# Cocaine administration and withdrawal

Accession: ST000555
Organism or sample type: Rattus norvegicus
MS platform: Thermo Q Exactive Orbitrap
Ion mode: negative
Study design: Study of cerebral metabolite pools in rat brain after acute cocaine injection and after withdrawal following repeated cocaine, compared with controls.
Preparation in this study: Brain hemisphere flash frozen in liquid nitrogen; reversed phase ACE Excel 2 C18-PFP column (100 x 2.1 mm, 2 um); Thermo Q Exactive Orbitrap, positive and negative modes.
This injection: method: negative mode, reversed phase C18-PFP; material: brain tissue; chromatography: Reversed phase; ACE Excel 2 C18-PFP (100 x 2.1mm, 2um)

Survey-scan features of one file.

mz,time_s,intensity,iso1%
975.3,342,6.4e3,-
979.4,342,2.2e4,-
942.1,342,2.0e4,-
965.0,342,1.6e4,-
336.5,342,1.6e4,-
701.6,342,1.3e4,-
908.6,342,1.1e4,-
794.6,342,1.1e4,-
343.4,342,1.1e4,-
806.2,342,1.0e4,-
987.0,342,1.0e4,-
906.5,342,8.8e3,92
245.2,342,8.6e3,-
651.7,342,8.1e3,64
494.7,342,7.1e3,-
898.0,343,2.4e4,-
918.9,343,1.8e4,-
923.8,343,1.5e4,-
335.4,343,1.3e4,-
937.2,343,1.2e4,-
732.6,343,1.1e4,-
637.5,343,1.1e4,-
707.9,343,1.0e4,66
852.4,343,7.6e3,-
712.4,343,7.5e3,-
958.4,343,3.5e4,-
717.6,343,3.3e4,-
691.1,343,2.0e4,-
944.4,343,1.8e4,-
842.6,343,1.2e4,-
348.6,343,9.6e3,-
755.3,343,9.0e3,-
838.4,343,7.6e3,-
425.4,343,6.8e3,-
640.5,343,6.6e3,-
520.5,343,5.7e3,-
821.6,343,3.5e4,-
417.4,343,1.4e4,-
583.9,343,1.3e4,50
575.9,343,1.2e4,-
964.2,343,9.9e3,-
977.6,343,9.2e3,-
756.4,343,8.5e3,-
976.5,343,8.3e3,-
715.7,343,7.3e3,-
563.8,343,6.6e3,-
574.7,343,5.8e3,-
914.1,344,2.9e4,-
605.0,344,2.1e4,-
617.8,344,1.8e4,-
912.1,344,1.5e4,-
269.3,344,1.4e4,-
674.9,344,1.3e4,-
401.0,344,1.2e4,-
669.5,344,1.0e4,-
597.4,344,8.9e3,-
763.6,344,8.3e3,-
437.4,344,8.0e3,-
935.5,344,7.2e3,-
720.6,344,6.9e3,-
543.8,344,6.9e3,-
668.5,344,6.2e3,-
913.7,344,2.7e4,-
789.6,344,2.0e4,-
854.3,344,1.3e4,-
421.5,344,1.0e4,-
841.3,344,9.9e3,-
995.2,344,8.7e3,-
598.2,344,6.3e3,-
703.6,344,6.0e3,-
990.2,344,6.0e3,-
496.4,345,2.3e4,41
941.8,345,2.1e4,-
663.7,345,2.0e4,-
795.4,345,1.3e4,-
711.6,345,1.2e4,-
679.6,345,9.6e3,-
653.6,345,9.6e3,-
87.0,345,8.8e3,-
482.5,345,6.0e3,-
518.5,345,2.6e4,-
690.4,345,2.3e4,-
688.1,345,1.7e4,-
819.6,345,1.6e4,72
932.4,345,1.5e4,-
113.0,345,1.3e4,-
713.0,345,1.3e4,-
953.3,345,1.2e4,-
940.5,345,1.1e4,-
931.3,345,1.1e4,-
969.7,345,9.9e3,-
676.9,345,9.7e3,-
395.3,345,9.3e3,-
793.6,345,8.3e3,-
968.5,345,7.7e3,-
967.3,345,7.7e3,-
961.0,345,7.6e3,-
744.0,345,7.1e3,-
555.8,345,6.8e3,-
550.0,345,6.2e3,-
435.4,345,5.9e3,-
997.9,345,5.8e3,-
897.1,346,2.0e4,-
564.3,346,1.9e4,-
978.4,346,1.9e4,-
797.1,346,1.4e4,-
955.8,346,1.3e4,-
964.7,346,1.3e4,62
501.4,346,1.2e4,-
601.8,346,1.2e4,-
241.2,346,1.1e4,-
623.8,346,1.0e4,-
717.0,346,9.9e3,-
954.8,346,9.1e3,-
500.4,346,8.1e3,-
828.0,346,7.2e3,-
105.0,346,6.4e3,-
457.4,346,6.4e3,-
776.9,346,6.1e3,-
315.3,346,3.6e4,-
418.6,346,3.5e4,-
375.1,346,3.3e4,-
593.3,346,1.9e4,-
670.7,346,1.6e4,-
433.4,346,1.4e4,-
927.4,346,1.4e4,-
316.2,346,1.4e4,-
404.5,346,1.3e4,-
639.1,346,1.2e4,-
922.0,346,1.1e4,-
545.6,346,1.1e4,-
938.4,346,9.8e3,-
908.4,346,9.7e3,-
239.2,346,9.0e3,-
684.6,346,8.2e3,-
987.4,346,7.7e3,-
934.8,346,7.5e3,-
492.4,346,7.3e3,-
681.6,346,7.0e3,-
499.3,346,6.1e3,-
956.8,346,2.6e4,-
727.7,346,1.8e4,-
374.6,346,1.6e4,-
882.4,346,1.6e4,-
883.4,346,1.4e4,-
285.3,346,1.4e4,-
323.4,346,1.3e4,-
945.9,346,1.1e4,-
699.4,346,8.7e3,-
314.3,346,7.7e3,-
546.7,346,6.5e3,-
903.5,347,3.3e4,-
837.4,347,1.6e4,-
419.2,347,1.6e4,-
756.8,347,1.1e4,-
521.6,347,8.6e3,-
976.6,347,8.1e3,-
968.0,347,8.0e3,-
704.2,347,5.7e3,-
915.2,347,2.8e4,-
729.7,347,1.7e4,-
826.7,347,1.6e4,-
953.8,347,1.2e4,-
731.9,347,1.2e4,-
523.4,347,1.1e4,-
630.5,347,9.9e3,-
908.0,347,9.9e3,-
406.4,347,9.6e3,-
324.3,347,7.8e3,-
805.0,347,6.1e3,-
936.6,347,6.0e3,-
591.8,347,5.6e3,-
752.5,347,5.6e3,-
970.5,348,2.0e4,-
959.9,348,2.0e4,-
791.6,348,1.4e4,-
924.7,348,1.1e4,79
951.8,348,1.0e4,-
952.9,348,1.0e4,-
743.6,348,7.4e3,-
771.4,348,7.3e3,-
744.6,348,7.0e3,-
502.5,348,6.9e3,-
796.7,348,1.5e4,-
985.3,348,1.2e4,-
686.6,348,1.1e4,-
950.1,348,1.1e4,-
880.8,348,1.1e4,-
981.0,348,1.1e4,-
931.1,348,9.1e3,-
606.6,348,7.8e3,-
999.1,348,7.3e3,-
429.3,348,6.3e3,-
746.5,348,5.9e3,-
291.3,349,2.1e4,-
869.3,349,1.8e4,-
383.3,349,1.8e4,-
680.2,349,1.4e4,-
769.1,349,1.1e4,-
707.5,349,1.1e4,-
